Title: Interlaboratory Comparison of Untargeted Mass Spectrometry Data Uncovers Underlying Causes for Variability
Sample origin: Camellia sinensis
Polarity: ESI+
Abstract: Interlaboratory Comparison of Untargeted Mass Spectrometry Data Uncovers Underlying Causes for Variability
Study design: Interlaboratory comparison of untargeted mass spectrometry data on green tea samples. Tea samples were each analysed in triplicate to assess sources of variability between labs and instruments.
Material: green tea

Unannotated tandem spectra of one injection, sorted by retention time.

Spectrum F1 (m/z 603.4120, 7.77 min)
83.085|28;273.188|35;315.233|36;347.223|23;377.265|50;378.273|23;441.335|82;443.348|28;463.237|100;464.236|31;585.364|23;585.410|43;585.451|31;589.423|22

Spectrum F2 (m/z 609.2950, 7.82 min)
110.068|9;184.074|100;184.086|26;257.181|12;303.049|27;323.221|11;326.300|13;453.222|25;477.229|12;535.410|14;549.246|11;569.398|23;579.260|36;591.417|10

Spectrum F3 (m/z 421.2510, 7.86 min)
146.983|34;203.045|13;221.055|14;321.144|100;322.147|14

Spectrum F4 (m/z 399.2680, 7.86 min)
83.086|14;98.985|5;101.096|26;143.010|10;199.073|100;200.077|6;299.161|56;300.166|10;357.146|8

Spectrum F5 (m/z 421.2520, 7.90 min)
146.985|27;203.043|7;221.054|16;297.091|4;321.146|100;322.150|9;341.172|7;347.176|5

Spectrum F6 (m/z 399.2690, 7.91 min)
57.071|5;83.086|14;101.096|28;143.012|13;199.074|100;200.078|13;250.102|5;283.263|17;296.294|21;299.161|70;300.168|4;357.147|40;358.148|18;359.151|10

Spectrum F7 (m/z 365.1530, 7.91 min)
107.089|52;125.022|42;135.113|41;187.140|42;203.055|65;215.183|65;223.087|57;243.100|100;255.218|41;265.099|60;281.227|41;324.328|87;327.071|40;349.283|79

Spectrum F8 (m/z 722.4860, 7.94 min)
184.073|100;559.473|5;704.453|4;722.485|34

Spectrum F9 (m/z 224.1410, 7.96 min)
79.053|10;93.071|35;100.112|5;101.949|14;121.066|23;165.055|100;166.058|9

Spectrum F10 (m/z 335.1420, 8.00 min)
81.072|100;91.054|72;93.071|62;95.086|64;100.074|45;107.088|44;109.102|63;121.096|94;121.106|52;145.104|46;161.130|57;173.134|47;256.272|51;296.151|52

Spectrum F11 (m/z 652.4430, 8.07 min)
184.074|100;185.077|7

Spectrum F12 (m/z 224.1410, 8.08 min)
79.055|9;93.070|35;97.102|6;101.951|16;119.051|6;121.067|33;125.096|12;165.056|100;166.059|10;171.100|12

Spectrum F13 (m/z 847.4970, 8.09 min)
184.074|100

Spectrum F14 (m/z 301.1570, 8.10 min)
91.055|100;121.016|68;165.978|53;181.122|38;192.956|37;200.165|31;203.091|68;209.127|54;212.234|93;223.110|55;227.128|55;228.975|36;240.233|77;286.180|41

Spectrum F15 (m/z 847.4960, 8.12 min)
846.502|4;847.385|1;847.466|100;847.551|2

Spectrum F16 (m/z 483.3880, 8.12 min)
83.086|10;95.086|9;97.102|20;109.102|7;125.097|48;153.091|6;155.011|6;171.102|100;172.105|12;227.128|38;239.239|12;311.258|26;312.262|6;447.248|6

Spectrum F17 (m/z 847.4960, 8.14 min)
846.506|4;847.466|100;847.553|2

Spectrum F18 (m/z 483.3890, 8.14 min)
83.087|9;95.087|8;97.101|18;123.116|9;125.097|34;155.009|14;171.102|100;172.105|10;227.130|27;239.239|16;311.259|65;312.261|12;313.272|14;447.252|16

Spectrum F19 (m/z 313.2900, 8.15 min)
57.069|28;69.071|19;71.087|81;81.071|37;83.085|51;85.102|74;89.058|18;91.053|24;95.087|73;103.076|22;109.102|61;123.117|48;239.237|27;257.246|100

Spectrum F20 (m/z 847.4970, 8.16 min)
184.075|100;313.271|24;585.449|19;588.476|21;589.482|33;603.462|19;832.565|23;845.488|40

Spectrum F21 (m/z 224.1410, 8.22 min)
58.065|4;60.080|5;79.054|7;93.070|32;100.112|6;101.950|8;121.065|31;142.975|4;165.056|100;166.059|14

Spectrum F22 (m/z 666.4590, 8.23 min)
184.074|100;185.077|6

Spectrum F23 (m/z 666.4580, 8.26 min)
184.074|100;185.077|6

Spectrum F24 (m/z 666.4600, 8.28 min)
184.074|100;185.076|7

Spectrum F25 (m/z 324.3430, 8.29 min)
109.101|34;282.217|28;284.260|20;284.294|100;285.101|79;286.110|24

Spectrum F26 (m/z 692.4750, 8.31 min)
184.074|100;185.077|8

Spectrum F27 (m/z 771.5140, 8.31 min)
133.089|38;184.073|100;611.460|39

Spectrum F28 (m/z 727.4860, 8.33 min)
726.410|1;727.344|1;727.460|100;727.545|1

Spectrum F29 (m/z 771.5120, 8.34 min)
184.072|100;303.050|25;466.096|14;601.453|15;609.457|29;611.462|41;754.535|15;756.550|25

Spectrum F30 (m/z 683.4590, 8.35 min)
184.076|100

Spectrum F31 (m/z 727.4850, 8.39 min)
133.084|46;184.075|47;228.133|25;309.205|28;313.275|43;320.144|31;562.280|28;689.350|34;702.913|31;711.503|32;711.555|100;711.650|48;712.568|29

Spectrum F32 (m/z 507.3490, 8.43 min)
138.068|17;195.004|90;269.044|15;313.275|54;371.161|26;415.224|25;424.145|77;425.152|54;426.141|100;427.141|30;428.143|18;489.265|16;489.363|17;491.429|16

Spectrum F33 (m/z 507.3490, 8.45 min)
176.993|30;179.999|13;195.002|93;313.273|57;371.166|19;383.120|29;384.120|21;385.114|20;415.225|42;424.144|79;425.146|55;426.144|100;427.141|42;428.139|24

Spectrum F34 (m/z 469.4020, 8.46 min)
81.071|51;97.101|41;105.072|50;110.111|45;185.135|43;219.176|43;227.098|41;233.147|41;303.241|49;314.275|100;387.135|67;425.307|43;450.276|49;451.278|53

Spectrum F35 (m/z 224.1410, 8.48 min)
60.081|7;79.054|9;93.070|36;101.951|8;121.065|29;141.937|5;165.055|100;166.060|13

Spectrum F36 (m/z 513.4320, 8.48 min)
351.139|69;387.137|59;389.148|36;411.158|28;412.169|42;457.299|43;473.298|41;481.336|44;482.327|28;483.340|33;495.340|100;496.350|34;497.351|27;497.369|41

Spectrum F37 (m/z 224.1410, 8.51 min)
79.055|7;93.071|38;121.066|26;165.055|100;166.059|11

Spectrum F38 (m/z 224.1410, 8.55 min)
79.053|8;93.070|38;94.075|4;100.112|4;119.051|6;121.065|32;165.056|100;166.060|8

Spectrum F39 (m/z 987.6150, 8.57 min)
985.580|100

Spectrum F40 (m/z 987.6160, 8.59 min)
985.571|100

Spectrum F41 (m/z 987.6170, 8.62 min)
985.564|100

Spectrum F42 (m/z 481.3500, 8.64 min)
111.048|5;313.271|12;315.152|8;441.299|100;442.307|19;443.201|39;443.254|6;443.293|5;449.331|6

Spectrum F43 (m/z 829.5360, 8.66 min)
184.073|100;313.276|16;535.278|11;573.482|17;812.538|15

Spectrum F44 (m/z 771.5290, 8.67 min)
184.074|9;591.440|6;609.452|100;610.454|47;611.460|12

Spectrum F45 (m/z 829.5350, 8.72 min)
184.073|100;313.272|14;371.166|9;425.213|85;426.216|84;427.220|26;507.400|12;535.295|8;573.490|26;587.472|10;769.463|9;812.536|18;814.536|15

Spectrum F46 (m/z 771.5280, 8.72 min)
184.074|13;371.163|6;425.215|5;591.437|7;609.450|100;610.453|40;611.459|7

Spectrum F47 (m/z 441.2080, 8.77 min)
105.068|40;109.102|41;121.068|47;139.040|78;149.133|35;175.151|37;231.210|58;235.169|57;399.206|50;407.331|72;409.335|60;423.325|46;425.340|100;426.339|65

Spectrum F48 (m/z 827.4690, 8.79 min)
425.214|100;426.217|24;427.219|6

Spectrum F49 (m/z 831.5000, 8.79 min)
184.074|100;185.075|10;313.264|7;425.211|8;427.222|7;507.403|9;573.486|48;574.488|14;587.473|7;771.449|8;771.479|8;812.534|12;813.543|8;814.547|17

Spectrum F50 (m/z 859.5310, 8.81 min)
184.072|100;313.269|92

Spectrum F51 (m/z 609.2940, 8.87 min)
119.087|39;161.132|32;224.125|41;273.081|35;281.052|52;283.267|37;303.051|42;314.275|55;315.233|35;355.073|100;550.256|37;571.189|39;591.262|33;593.440|33

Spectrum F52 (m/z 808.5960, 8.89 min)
184.074|100;185.077|6;650.436|23;651.443|10;690.469|18;691.473|7;754.537|4;772.545|18;773.550|8;790.558|40;791.556|16;792.559|4;794.526|6

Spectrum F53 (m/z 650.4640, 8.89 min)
184.073|100;185.079|6

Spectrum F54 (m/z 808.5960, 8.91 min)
184.074|100;185.076|6;650.439|25;651.445|11;690.471|18;691.471|6;754.541|5;772.544|17;773.553|6;790.556|36;791.562|20;794.522|6

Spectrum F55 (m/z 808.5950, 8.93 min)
184.074|100;185.076|9;650.439|27;651.442|15;690.469|7;691.474|4;754.537|5;772.547|11;773.550|7;790.556|35;791.561|15;794.522|10

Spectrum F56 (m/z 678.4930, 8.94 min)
184.074|100;185.077|7

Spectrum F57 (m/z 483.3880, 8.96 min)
83.084|8;85.102|7;97.102|15;125.097|33;126.100|8;171.102|100;172.105|9;195.097|7;227.130|35;239.237|24;441.285|8;441.303|24;442.301|28;467.307|7

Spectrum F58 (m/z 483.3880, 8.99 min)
71.085|13;97.101|26;125.097|64;171.102|100;172.104|15;219.174|22;227.129|33;239.239|21;407.329|13;439.320|18;441.295|69;442.301|58;443.305|21;469.322|12

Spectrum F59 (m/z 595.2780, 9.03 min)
123.119|34;133.088|54;177.112|45;311.296|51;372.260|37;425.228|37;449.287|31;526.223|33;536.232|34;553.213|100;553.230|54;554.233|34;579.480|63;580.478|60

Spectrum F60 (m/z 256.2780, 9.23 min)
69.070|37;74.061|15;85.098|19;88.076|100;95.090|29;102.090|39;116.109|15;139.114|20;142.045|20;145.067|15;151.117|17;217.204|20;240.266|15;242.169|22
